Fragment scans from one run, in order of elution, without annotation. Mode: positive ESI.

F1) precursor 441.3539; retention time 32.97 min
423.4120 (100),
385.3466 (16),
357.1363 (8),
424.4836 (7),
356.2569 (7),
381.3527 (7),
383.2474 (6),
422.4705 (5),
363.3954 (5),
313.3069 (4),
309.3313 (4),
329.1263 (4),
283.2842 (3),
367.3925 (3),
403.4506 (3)

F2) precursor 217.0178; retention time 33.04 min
199.0753 (100),
155.1110 (77),
173.0402 (68),
157.0994 (51),
129.0524 (11),
200.2435 (9),
175.1068 (7),
89.0681 (6),
161.0393 (5),
107.1171 (5),
147.1030 (4),
111.1326 (4),
156.0232 (3)

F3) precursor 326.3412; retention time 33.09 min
267.1986 (100),
250.9532 (65),
308.3184 (34),
309.2326 (26),
228.1939 (14),
298.3291 (9),
256.2779 (8),
183.1915 (6),
270.3049 (5),
265.7325 (5),
175.0926 (5),
282.7908 (5),
249.1989 (5),
165.1626 (4),
98.0490 (4),
177.0765 (4),
137.0664 (4)

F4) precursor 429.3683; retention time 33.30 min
297.2601 (100),
341.0293 (52),
318.9420 (48),
174.0633 (33),
342.0244 (14),
412.3254 (12),
411.3051 (12),
311.2946 (12),
359.0466 (7),
370.9980 (7),
402.1479 (6),
208.9934 (5),
369.2438 (4),
420.3887 (3),
345.2315 (3),
156.1338 (3),
385.1837 (3)

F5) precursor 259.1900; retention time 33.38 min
147.0918 (100),
241.1422 (77),
242.0512 (28),
199.0078 (19),
215.0834 (19),
203.2006 (18),
129.1454 (17),
231.2395 (12),
149.1143 (9),
223.9420 (8),
189.1819 (8),
201.0446 (7),
243.2658 (7),
183.0515 (7),
134.8459 (7),
216.9213 (6),
175.0765 (5),
123.0274 (5),
227.1249 (4),
200.0250 (4),
111.0828 (4),
218.0320 (4)

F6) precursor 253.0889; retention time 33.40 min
235.2332 (100),
211.0511 (82),
193.0137 (37),
195.0665 (33),
217.1347 (22),
59.0109 (17),
196.2406 (14),
207.2447 (14),
128.9419 (12),
210.2553 (11),
123.1463 (10),
168.8620 (10),
109.0806 (7),
121.0960 (7),
191.1231 (6),
209.2161 (6),
165.0926 (6),
141.0810 (5),
175.0572 (5),
138.1067 (4),
177.0265 (4),
133.0851 (3),
218.1665 (3),
173.1837 (3),
153.0208 (3)

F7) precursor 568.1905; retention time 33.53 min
519.1908 (100),
551.4941 (44),
371.1375 (42),
550.4738 (23),
549.3607 (11),
523.6338 (10),
508.5431 (10),
510.9664 (8),
418.9404 (7),
533.5599 (6),
223.0284 (6),
541.9778 (6),
441.3992 (5),
537.0997 (5),
509.3018 (5),
525.3246 (5),
532.6511 (5),
391.4101 (4),
510.3548 (4),
494.5164 (4),
483.2401 (3),
191.1203 (3),
457.5066 (3),
506.5433 (3)

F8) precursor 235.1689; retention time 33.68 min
217.1432 (100),
192.9539 (71),
179.1261 (62),
189.1245 (15),
163.1431 (13),
161.0955 (12),
176.9807 (10),
180.1669 (9),
153.1312 (8),
218.0815 (7),
203.1304 (7),
133.0799 (6),
191.1426 (6),
109.0827 (6),
207.0512 (6),
131.0270 (5),
149.1018 (5),
165.0866 (4),
176.1074 (4),
128.9588 (4),
147.0901 (3),
175.2023 (3),
151.0826 (3),
167.0129 (3),
139.1247 (3)

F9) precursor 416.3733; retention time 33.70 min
371.3703 (100),
399.3401 (93),
398.3437 (63),
358.3028 (18),
361.2659 (18),
331.1369 (14),
343.3120 (14),
381.4150 (13),
339.2163 (13),
259.2032 (12),
319.2609 (10),
332.1332 (8),
384.2956 (8),
386.0038 (8),
297.3070 (7),
373.0240 (7),
340.2769 (6),
145.1637 (6),
354.2138 (6),
329.1528 (5),
194.9984 (5),
375.1135 (5),
111.1119 (5),
328.2069 (5),
335.2598 (5),
256.1634 (5),
250.0856 (5),
151.0042 (5),
83.1006 (5),
221.0771 (4),
332.9874 (4),
407.9464 (4),
321.2356 (4),
290.2850 (4),
359.0824 (4),
323.2954 (4)

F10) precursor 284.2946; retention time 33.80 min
284.2922 (100),
267.2527 (38),
249.2505 (16),
266.2638 (11),
239.1923 (2),
248.2874 (2),
151.1156 (2),
210.0964 (2),
182.1797 (2),
227.1984 (2),
177.1686 (1),
186.1981 (1),
123.1114 (1)

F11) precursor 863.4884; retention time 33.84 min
603.5383 (100),
621.5467 (12),
604.5574 (9)

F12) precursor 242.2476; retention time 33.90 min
225.2596 (100),
224.2263 (75),
196.2148 (20),
182.1193 (12),
161.1797 (11),
185.0472 (11),
141.1609 (10),
182.9524 (9),
159.1417 (9),
226.1871 (8),
155.0724 (8),
187.1466 (8),
88.0853 (7),
201.0609 (7),
207.0607 (7),
214.0034 (7),
210.1796 (5),
194.1108 (5),
215.1845 (4),
168.1951 (4),
200.1212 (4),
125.0168 (4),
147.1046 (4),
184.0963 (3),
130.0817 (3),
160.1856 (3),
206.1922 (3),
170.0915 (3)

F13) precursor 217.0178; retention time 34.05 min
199.0383 (100),
173.0749 (80),
155.0878 (78),
157.1325 (38),
115.1194 (11),
200.0677 (11),
157.8619 (11),
175.2101 (9),
161.1105 (7),
113.9493 (7),
111.0484 (6),
156.0578 (6),
181.9196 (5),
175.9114 (4),
159.0862 (4),
135.0959 (4),
189.2423 (3),
129.9724 (3)

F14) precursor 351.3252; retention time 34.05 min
137.1321 (100),
183.1377 (80),
123.1166 (77),
109.1008 (77),
351.3228 (55),
95.0851 (55),
333.3134 (48),
97.1009 (43),
151.1478 (41),
179.1795 (34),
111.1164 (30),
113.0593 (26),
165.1269 (26),
128.9531 (25),
165.1627 (24),
207.1744 (22),
315.3050 (21),
141.0909 (21),
249.2201 (21),
221.1876 (18),
193.1593 (18),
179.1448 (15),
267.2310 (14),
225.1854 (14),
197.1538 (13),
155.1065 (12),
123.0802 (11),
221.2263 (11),
207.2096 (11),
189.1640 (11),
149.1327 (11),
161.1335 (11),
181.1591 (11),
121.1006 (11),
305.3200 (11),
334.3171 (10)

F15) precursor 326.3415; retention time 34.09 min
326.3395 (100),
251.0432 (21),
309.1924 (14),
308.2744 (11),
267.1623 (5),
266.0747 (3),
270.2370 (2),
269.0400 (2),
239.2283 (2),
123.0438 (2),
172.0249 (2),
174.9810 (2),
221.1520 (2),
170.0655 (1),
161.0073 (1),
241.0675 (1),
311.2213 (1),
258.2577 (1),
290.2001 (1),
209.2404 (1),
310.2202 (1),
281.2046 (1),
257.3006 (1),
237.1993 (1),
282.2829 (1),
114.8818 (1),
136.9876 (1),
231.0303 (1),
280.3210 (1),
268.2050 (1),
298.2843 (1),
236.2068 (1)

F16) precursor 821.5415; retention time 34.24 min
603.4930 (100),
384.2485 (52),
803.8574 (38),
778.1068 (31),
602.5052 (30),
734.5632 (29),
763.6718 (28),
636.8355 (22),
681.8121 (21),
723.6950 (19),
736.6866 (18),
786.8043 (16),
613.8628 (15),
759.3266 (14),
535.9013 (13),
487.0411 (11),
703.6973 (10),
618.4537 (9),
761.0358 (9),
667.4705 (8),
521.1864 (8),
515.3721 (8),
459.5250 (8),
810.8603 (8),
545.4357 (8),
721.4488 (7),
716.5511 (7),
609.0006 (7),
680.5663 (6),
565.0221 (6),
484.3611 (5),
757.1815 (5),
720.6735 (5),
568.3615 (5),
474.0947 (5),
773.5441 (5)

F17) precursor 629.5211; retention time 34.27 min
517.4609 (100),
518.4890 (23),
431.4886 (18),
543.5961 (16),
364.3513 (6),
544.6063 (5),
612.7092 (5),
432.4556 (4),
461.4327 (4),
476.4994 (3)

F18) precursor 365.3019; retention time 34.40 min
347.3567 (100),
348.3963 (48),
305.1944 (21),
123.0879 (12),
309.1969 (11),
193.2097 (10),
315.3083 (10),
280.9750 (10),
277.1605 (10),
249.2414 (10),
221.0879 (8),
185.1897 (8),
307.2249 (8),
253.2461 (7),
267.2566 (7),
279.1691 (6),
325.0478 (6),
165.1453 (6),
323.2387 (6),
251.1345 (5),
250.2310 (5),
263.2557 (5),
113.0896 (5),
179.2284 (4),
235.1745 (4),
96.9800 (4),
319.3460 (4),
122.0224 (4),
180.1287 (4),
169.0723 (4),
203.1407 (3),
153.0403 (3),
287.1125 (3),
227.2328 (3),
177.0191 (3),
330.3597 (3)

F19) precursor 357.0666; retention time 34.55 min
357.0672 (100),
287.0061 (88),
268.9962 (40),
285.0090 (19),
286.0102 (15),
128.9535 (12),
266.9988 (12),
212.2369 (11),
184.2068 (10),
268.0003 (7),
91.1230 (5),
232.2342 (5),
268.8158 (5),
207.8457 (4)

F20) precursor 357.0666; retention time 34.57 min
268.9531 (100),
339.2964 (63),
296.3498 (20),
287.0208 (19),
348.8178 (14),
239.1138 (13),
340.2375 (13),
267.0302 (12),
300.3306 (12),
316.0658 (12),
299.2568 (10),
255.1577 (10),
301.2061 (10),
184.1482 (9),
85.1222 (9),
311.3777 (8),
181.0175 (7),
97.1116 (7),
313.1587 (7),
284.2030 (7),
269.9508 (7),
286.0612 (6),
111.1207 (6),
297.0809 (6),
161.1383 (6),
199.2410 (6),
268.0223 (6),
171.0737 (5),
271.9482 (5),
197.0651 (5),
203.0964 (5),
321.2946 (5),
226.1752 (4),
185.1780 (4),
207.0518 (4),
113.0058 (4)

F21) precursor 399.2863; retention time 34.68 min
381.2856 (100),
299.1813 (96),
255.1473 (26),
273.1367 (20),
337.3870 (14),
339.1946 (13),
199.0807 (12),
111.0253 (9),
353.3287 (8),
383.3820 (7),
315.1479 (6),
325.3881 (6),
219.2213 (5),
269.1969 (5),
309.2787 (5),
128.9769 (5),
382.1971 (4),
189.2163 (4),
341.1619 (4),
228.9843 (4),
367.3958 (4),
193.1057 (4),
267.2108 (3),
173.0213 (3),
287.2152 (3),
271.2925 (3),
245.2822 (3),
355.3077 (3)

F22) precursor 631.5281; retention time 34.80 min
631.5281 (100),
519.4022 (20),
518.3997 (19),
432.3390 (11),
476.4018 (8),
433.3418 (7),
545.4676 (5),
477.4059 (4),
431.3360 (4),
544.4648 (3),
475.3981 (3),
517.3978 (3),
616.5029 (2),
462.3343 (2),
558.4756 (1),
488.4021 (1),
463.3375 (1),
489.4055 (1),
364.2791 (1),
461.3364 (1),
559.4933 (1),
615.5040 (1)

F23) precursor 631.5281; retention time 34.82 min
519.4587 (100),
518.4830 (76),
545.6233 (17),
433.3756 (16),
432.4548 (15),
517.4518 (15),
544.5682 (10),
431.4463 (6),
488.5872 (6),
476.5744 (6),
489.5080 (6),
477.5532 (4),
463.4377 (4),
462.3962 (3),
365.3488 (3)

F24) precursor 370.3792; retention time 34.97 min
195.0360 (100),
352.3568 (41),
310.9970 (12),
329.0042 (11),
116.9677 (10),
128.9536 (8),
95.0851 (7),
268.9488 (6),
109.1007 (5),
353.0473 (4),
111.1165 (3)

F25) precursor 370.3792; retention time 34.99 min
352.3396 (100),
355.0485 (77),
353.2842 (29),
329.0206 (16),
334.3164 (10),
311.1484 (8),
335.3580 (8),
310.1642 (6),
253.0219 (4),
243.1933 (4),
195.0650 (4),
286.0629 (4),
109.0353 (4),
269.0170 (4),
338.3676 (4),
340.3756 (3),
284.9645 (3),
326.0760 (3),
324.3552 (3)

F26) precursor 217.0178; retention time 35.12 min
173.0803 (100),
199.0858 (69),
156.9872 (51),
155.0648 (36),
175.1224 (11),
111.0630 (9),
160.0614 (8),
95.0304 (7),
160.9850 (6),
200.0299 (5),
115.0244 (5),
133.1687 (4),
146.9413 (4),
128.9460 (3),
158.0363 (3),
176.0268 (3),
158.9695 (3)

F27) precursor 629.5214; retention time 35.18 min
629.5219 (100),
517.3969 (36),
431.3363 (19),
543.4608 (8),
475.3988 (8),
487.3986 (3),
461.3339 (2),
614.4993 (2),
363.2735 (2),
557.4762 (1)

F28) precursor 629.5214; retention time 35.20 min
517.4092 (100),
431.3327 (18),
543.4564 (15),
487.4100 (8),
518.4125 (8),
461.3240 (6),
475.4129 (5),
364.2474 (4)

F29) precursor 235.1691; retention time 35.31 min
193.0860 (100),
179.0324 (87),
217.2112 (84),
118.8844 (13),
218.2528 (12),
149.1041 (12),
189.2296 (10),
113.1264 (10),
161.0405 (8),
179.9324 (7),
97.0933 (6),
133.8387 (6),
175.0418 (6),
81.0544 (5),
99.1312 (4),
101.0073 (4),
88.0939 (4),
139.1331 (4),
206.1213 (3),
95.0932 (3),
128.9274 (3),
57.0433 (3)

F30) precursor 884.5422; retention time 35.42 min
797.5869 (100),
866.7744 (61),
624.6661 (52),
799.5802 (47),
283.2955 (28),
827.1943 (24),
840.6060 (19),
647.7705 (16),
721.5139 (15),
229.0753 (12),
855.8648 (12),
529.3795 (12),
628.6042 (11),
564.1541 (11),
739.6179 (11),
825.2397 (11),
784.4191 (11),
824.6075 (11),
876.5544 (10),
592.6233 (10),
601.1691 (10),
723.5092 (10),
852.2734 (10),
857.8538 (9),
867.7422 (8),
720.4302 (8),
783.5608 (8),
733.9333 (7),
755.7308 (7),
768.7433 (7),
701.1793 (7),
701.8832 (7),
572.4587 (7),
547.2563 (7),
800.2079 (6),
623.6697 (6)

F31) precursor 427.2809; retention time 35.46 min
269.1977 (100),
409.3994 (43),
315.2683 (41),
287.2372 (27),
185.1107 (16),
410.3888 (16),
128.9808 (10),
368.8130 (8),
371.3469 (6),
111.0862 (6),
267.1856 (6),
203.1113 (6),
329.2701 (5),
341.9465 (5),
343.0604 (4),
197.0705 (4),
417.9528 (4),
123.0508 (4),
367.3419 (4),
316.3657 (3),
283.0358 (3)

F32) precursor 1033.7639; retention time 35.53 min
997.9080 (100),
1033.7609 (61),
1003.2780 (50),
667.6743 (38),
726.5293 (35),
466.0807 (27),
706.4391 (23),
782.5162 (21),
946.8799 (20),
893.6932 (18),
915.6981 (18),
841.6262 (17),
948.5502 (17),
1001.8017 (17),
888.8450 (16),
894.5515 (16),
900.9444 (15),
890.6875 (15),
413.0287 (14),
949.3829 (14),
811.7579 (13),
872.4886 (13),
683.4329 (13),
727.7064 (11),
723.2650 (10),
685.7538 (10),
742.4378 (10),
313.1528 (10),
649.5037 (7),
976.2440 (7),
761.6953 (7),
750.2581 (7),
946.1201 (7),
270.1834 (7),
814.5268 (6),
581.5737 (6)

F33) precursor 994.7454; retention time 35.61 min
628.6941 (100),
646.5311 (84),
277.1907 (84),
278.1602 (69),
491.4393 (57),
534.4946 (54),
647.5494 (53),
627.5308 (47),
909.7774 (47),
923.9487 (38),
352.1892 (36),
489.5109 (36),
536.4423 (33),
370.3044 (33),
259.0453 (31),
351.2761 (31),
296.2986 (29),
936.6732 (27),
629.5049 (26),
639.3404 (25),
245.0705 (24),
564.4547 (23),
555.5510 (22),
241.1091 (22),
711.5035 (22),
535.7103 (21),
721.6887 (20),
600.4871 (20),
664.7750 (20),
643.2856 (19),
941.7897 (19),
977.7386 (16),
348.3578 (16),
819.5637 (15),
700.6369 (15),
518.6045 (15)

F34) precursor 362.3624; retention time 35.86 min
345.4205 (100),
344.2421 (35),
313.3526 (15),
305.2024 (14),
354.3682 (10),
303.2102 (9),
241.2443 (9),
163.1809 (9),
281.0700 (8),
330.3512 (8),
321.3300 (7),
327.3765 (7),
177.0186 (6),
318.2361 (6),
262.2657 (5),
137.1289 (5),
348.2140 (5),
299.2549 (5),
123.0754 (5),
242.0901 (5),
161.1682 (5),
287.1189 (4),
237.2406 (4),
275.1569 (4),
107.0447 (4),
191.2153 (4),
271.3231 (4),
192.0277 (4),
224.2368 (3),
94.9737 (3),
91.9576 (3)

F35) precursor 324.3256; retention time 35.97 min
324.3287 (100),
271.3414 (46),
307.2921 (20),
253.2683 (11),
289.2384 (7),
306.3002 (6),
251.2715 (5),
123.0583 (3),
265.1984 (2),
226.2888 (2),
254.2376 (2),
139.1553 (2)

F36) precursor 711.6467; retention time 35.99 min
693.7315 (100),
613.5898 (88),
653.6481 (72),
665.7828 (60),
655.3950 (55),
694.9060 (52),
666.5622 (47),
651.5406 (45),
676.6010 (43),
654.3479 (41),
627.2244 (33),
544.8140 (29),
652.5355 (26),
633.7370 (26),
368.1067 (25),
563.3740 (23),
629.3997 (23),
601.7535 (23),
386.3326 (21),
474.3199 (21),
667.2644 (21),
638.2557 (21),
650.5682 (20),
427.5040 (19),
571.4403 (19),
647.6747 (17),
462.3154 (15),
695.8002 (15),
683.7545 (15),
693.1009 (14),
530.3665 (14),
456.2502 (14),
461.5160 (13),
572.4876 (13),
395.2630 (11),
369.0799 (11)

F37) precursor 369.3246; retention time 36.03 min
351.3105 (100),
352.3529 (13),
286.9942 (8),
327.1602 (8),
309.3639 (8),
325.3372 (7),
284.9573 (6),
281.2224 (6),
324.3525 (6),
137.0809 (5),
237.0486 (5),
323.2419 (4),
295.2538 (4),
297.2737 (4),
151.0440 (3),
328.1697 (3),
312.1737 (3),
293.2952 (3),
167.1027 (3),
242.2488 (3)

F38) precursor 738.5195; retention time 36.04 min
184.0731 (100),
185.0766 (25),
186.0773 (11),
738.5169 (9)

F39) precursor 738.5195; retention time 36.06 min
183.9406 (100),
185.0070 (36),
185.9786 (12),
378.2342 (6),
694.4586 (4),
640.6830 (3),
678.4914 (3),
498.5563 (3),
648.8029 (3),
497.4030 (3)

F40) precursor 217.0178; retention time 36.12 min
199.0223 (100),
155.1409 (85),
173.1297 (68),
157.0085 (64),
111.0290 (11),
175.0571 (10),
158.0555 (9),
128.9388 (7),
159.1192 (6),
133.0724 (6),
83.0567 (5),
143.9277 (5),
129.9105 (5),
119.1585 (5),
117.0480 (4),
131.0550 (4),
176.0256 (4),
135.1602 (3),
142.9514 (3)

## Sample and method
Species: Homo sapiens
Mass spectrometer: LTQ Orbitrap Velos
Study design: Human Calu-3 2B4 lung cells were mock-treated or infected with MERS-CoV variants (icMERS, RFP-reporter, and deletion mutants delta16, delta35, delta4b) and sampled over a time course. Lipid extracts were analysed to study the host lipidome response to infection.
Sample: material: Calu-3 2B4 cells; time: 3 hours; treatment: MERS-CoV delta35 mutant infection; method: lipidomics, positive mode
Dataset: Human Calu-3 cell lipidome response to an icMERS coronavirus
